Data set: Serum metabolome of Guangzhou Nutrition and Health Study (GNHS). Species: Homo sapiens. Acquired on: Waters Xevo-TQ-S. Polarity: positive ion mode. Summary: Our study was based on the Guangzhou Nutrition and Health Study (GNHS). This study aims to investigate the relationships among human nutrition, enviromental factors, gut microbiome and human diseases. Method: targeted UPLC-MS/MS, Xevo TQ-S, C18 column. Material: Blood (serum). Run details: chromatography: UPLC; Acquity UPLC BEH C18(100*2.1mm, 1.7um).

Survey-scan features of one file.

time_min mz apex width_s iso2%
11.31 479.300 1.6e4 1 -
11.33 583.200 3.5e3 4 -
11.34 401.100 1.0e4 3 -
11.37 538.200 1.4e7 3 -
11.37 535.200 4.2e6 2 -
11.38 257.100 3.8e3 2 -
11.41 401.100 3.3e3 2 -
11.41 479.300 1.5e4 1 -
11.42 561.200 5.4e6 2 -
11.42 559.200 1.6e5 2 -
11.44 563.200 1.2e5 3 -
11.45 583.200 1.2e4 3 -
11.48 263.100 6.7e3 2 -
11.51 401.100 1.4e4 2 -
11.53 451.300 9.9e3 1 -
11.54 435.100 5.4e3 2 -
11.54 507.200 2.3e3 1 -
11.55 538.080 2.6e4 1 -
11.56 263.100 1.1e4 2 -
11.57 387.100 3.4e3 2 -
11.58 535.200 6.0e3 2 -
11.59 559.200 5.1e3 2 -
11.59 563.200 1.5e3 1 -
11.61 479.300 1.5e4 2 -
11.61 561.200 4.4e4 2 -
11.63 401.100 1.5e4 2 -
11.66 387.100 2.8e3 2 -
11.66 538.080 4.4e4 1 -
11.68 563.200 1.1e6 2 -
11.68 413.100 1.1e4 1 -
11.69 263.100 7.3e4 1 -
11.71 387.100 7.1e3 2 -
11.71 535.200 9.4e3 2 -
11.72 401.100 4.3e3 1 -
11.76 401.100 6.4e3 2 -
11.77 387.100 3.8e3 1 -
11.77 559.200 3.1e3 3 -
11.78 263.100 1.1e4 1 -
11.79 535.200 7.3e3 2 -
11.84 538.080 2.5e4 2 -
